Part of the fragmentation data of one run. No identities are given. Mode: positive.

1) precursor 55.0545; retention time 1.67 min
51.0232 1
53.0025 17
53.0389 34
55.0545 100

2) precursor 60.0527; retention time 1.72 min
54.0057 1
60.0527 100

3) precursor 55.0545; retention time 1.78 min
51.0233 2
53.0025 17
53.0389 35
55.0545 100

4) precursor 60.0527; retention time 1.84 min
54.0058 1
60.0527 100

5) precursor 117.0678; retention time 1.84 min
69.0335 2
70.0651 28
71.0684 100

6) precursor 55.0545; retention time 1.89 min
51.0233 1
53.0025 14
53.0138 2
53.0389 37
55.0545 100

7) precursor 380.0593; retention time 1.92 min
69.0336 2
81.0336 2
138.0552 3
147.9655 3
167.9706 5
171.9651 10
185.9813 3
197.9811 8
235.0081 2
258.0038 3
276.0125 100
276.0433 4
277.0202 18
278.0054 2
290.0294 3
302.0306 2
310.2366 2
380.0605 41

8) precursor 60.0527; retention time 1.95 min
54.0058 1
60.0527 100

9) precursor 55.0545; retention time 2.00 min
51.0234 2
53.0025 18
53.0389 35
55.0545 100

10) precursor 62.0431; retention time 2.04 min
52.6608 1
62.0432 100

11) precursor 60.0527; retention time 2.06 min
54.0058 1
60.0527 100

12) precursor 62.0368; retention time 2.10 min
60.8532 1
62.0322 13
62.0369 66
62.0432 100

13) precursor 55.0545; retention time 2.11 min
51.0233 2
53.0025 15
53.0389 36
55.0545 100

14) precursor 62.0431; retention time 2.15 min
55.3630 1
62.0432 100

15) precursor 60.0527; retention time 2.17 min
54.0059 1
60.0527 100

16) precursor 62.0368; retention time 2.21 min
59.8322 2
62.0368 100

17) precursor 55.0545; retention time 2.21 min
51.0233 2
53.0025 14
53.0389 34
55.0545 100

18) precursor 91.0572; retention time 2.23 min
55.0543 1
55.9347 2
61.0106 3
61.0285 4
62.9898 3
65.0387 4
72.9371 92
73.0468 27
75.0260 1
79.0209 7
81.0002 5
91.0580 100

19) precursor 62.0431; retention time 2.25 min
57.8504 1
60.0828 1
62.0432 100

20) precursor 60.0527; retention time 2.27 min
54.0059 1
60.0527 100

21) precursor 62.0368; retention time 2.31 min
55.6166 2
58.4554 3
62.0368 100

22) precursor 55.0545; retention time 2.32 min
51.0232 2
53.0025 18
53.0389 39
55.0545 100

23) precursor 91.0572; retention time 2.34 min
55.0545 2
55.9346 2
61.0106 3
61.0286 1
62.9898 2
65.0387 3
72.9371 100
73.0467 22
79.0208 5
81.0001 4
91.0579 76

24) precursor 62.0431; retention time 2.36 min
62.0322 13
62.0369 67
62.0432 100

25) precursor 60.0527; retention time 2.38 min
54.0059 1
60.0527 100

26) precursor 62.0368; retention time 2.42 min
55.0243 2
62.0368 100

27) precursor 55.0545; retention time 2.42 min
51.0233 2
53.0025 15
53.0389 32
55.0545 100

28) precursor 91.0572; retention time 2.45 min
55.0545 2
55.9346 3
61.0106 2
61.0285 2
62.9898 4
65.0386 3
72.9370 80
73.0467 28
79.0209 8
81.0002 4
88.1066 1
91.0579 100

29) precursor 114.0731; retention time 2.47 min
55.9346 2
68.0496 3
72.0445 2
72.0807 1
72.9371 100
73.0467 1
86.0712 13
90.9476 63
91.0573 7
104.0817 4
108.9582 16

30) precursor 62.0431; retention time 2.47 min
61.9432 2
62.0322 14
62.0369 68
62.0432 100

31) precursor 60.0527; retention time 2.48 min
54.0059 1
60.0527 100

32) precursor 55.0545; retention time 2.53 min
53.0025 13
53.0389 35
55.0545 100

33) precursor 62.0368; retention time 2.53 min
59.8326 2
62.0369 100

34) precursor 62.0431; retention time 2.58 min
56.5428 2
56.6090 2
62.0432 100

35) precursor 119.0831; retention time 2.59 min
55.0545 3
56.0578 10
56.9425 3
59.9304 2
72.0807 27
72.9371 4
73.0283 2
73.0840 100
90.9475 7
91.0541 3
116.9660 2

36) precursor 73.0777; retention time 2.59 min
53.0025 1
53.0389 4
54.0422 3
55.0545 100
56.0578 80
57.0531 3
57.0575 6
58.0609 16
61.0106 2
62.9898 2

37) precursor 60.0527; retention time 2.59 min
54.0059 1
58.0371 1
60.0527 100

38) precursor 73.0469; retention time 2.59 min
53.0389 3
54.0422 4
55.0545 86
56.0578 100
57.0531 2
57.0575 7
58.0609 19
61.0106 2

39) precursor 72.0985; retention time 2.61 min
53.0389 4
55.0545 100
56.0497 5
57.0575 29

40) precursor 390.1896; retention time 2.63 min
72.0281 2
88.0291 2
105.0212 1
147.9605 2
192.0548 4
209.8964 2
210.0647 7
273.1105 13
280.2728 2
291.1223 100
309.1326 18
333.1703 4

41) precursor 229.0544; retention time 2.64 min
70.0651 100
132.0654 30

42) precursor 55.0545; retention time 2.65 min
51.0234 1
53.0025 15
53.0138 2
53.0389 34
55.0545 100

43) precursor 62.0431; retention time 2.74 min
62.0141 12
62.0369 70
62.0432 100

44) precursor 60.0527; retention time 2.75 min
52.8960 1
55.5900 1
60.0527 100

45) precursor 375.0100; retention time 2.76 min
67.9894 4
83.0529 5
144.9916 5
206.9845 8
224.9912 8
243.0028 41
261.0133 58
264.0144 5
307.0096 13
325.0199 11
332.0039 24
350.0154 100
368.0262 32
375.0110 42

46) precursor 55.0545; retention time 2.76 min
51.0233 2
53.0025 17
53.0389 36
55.0545 100

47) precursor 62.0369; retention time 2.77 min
52.9796 3
54.2736 3
62.0369 100

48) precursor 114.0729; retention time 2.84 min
55.9346 1
68.0496 2
72.0808 3
72.9371 100
73.0468 3
86.0711 6
90.9476 63
91.0573 12
104.0818 1
108.9582 15

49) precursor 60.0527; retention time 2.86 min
60.0446 100
60.0527 79
60.0810 67

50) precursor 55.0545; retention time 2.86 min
50.9468 1
50.9751 1
51.0233 2
53.0025 16
53.0389 38
55.0545 100

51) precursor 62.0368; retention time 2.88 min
54.4366 3
55.8891 3
56.1051 3
59.5214 9
62.0369 100

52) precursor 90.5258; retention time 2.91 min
56.9650 3
61.0107 5
62.9898 4
65.0387 4
70.0651 3
71.9293 7
72.0807 23
72.9370 100
73.0467 21
75.0136 4
79.0207 5
81.0002 4

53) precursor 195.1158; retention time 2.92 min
103.1020 48
138.0655 79
195.1136 100

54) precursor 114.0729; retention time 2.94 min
55.9346 1
68.0495 3
72.0444 1
72.0807 3
72.9371 100
73.0467 3
86.0600 1
86.0712 7
90.9476 66
91.0572 15
104.0818 2
108.9581 18

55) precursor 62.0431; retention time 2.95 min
55.3258 2
59.5215 3
62.0432 100

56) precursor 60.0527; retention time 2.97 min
60.0446 29
60.0527 23
60.0809 100

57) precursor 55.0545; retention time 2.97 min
51.0232 2
53.0025 17
53.0389 37
55.0545 100

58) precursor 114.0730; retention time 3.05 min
55.9345 1
68.0495 4
72.0807 3
72.9371 100
73.0467 3
86.0598 1
86.0711 6
90.9476 65
91.0573 15
104.0818 2
108.9581 18

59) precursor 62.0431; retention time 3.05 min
58.9980 3
59.5214 4
62.0432 100

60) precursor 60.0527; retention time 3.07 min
59.9304 1
59.9613 1
60.0446 100
60.0527 85
60.0810 60

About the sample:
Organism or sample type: Homo sapiens
Method: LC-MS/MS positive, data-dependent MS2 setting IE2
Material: plasma (reference material SRM 1950)
Dataset: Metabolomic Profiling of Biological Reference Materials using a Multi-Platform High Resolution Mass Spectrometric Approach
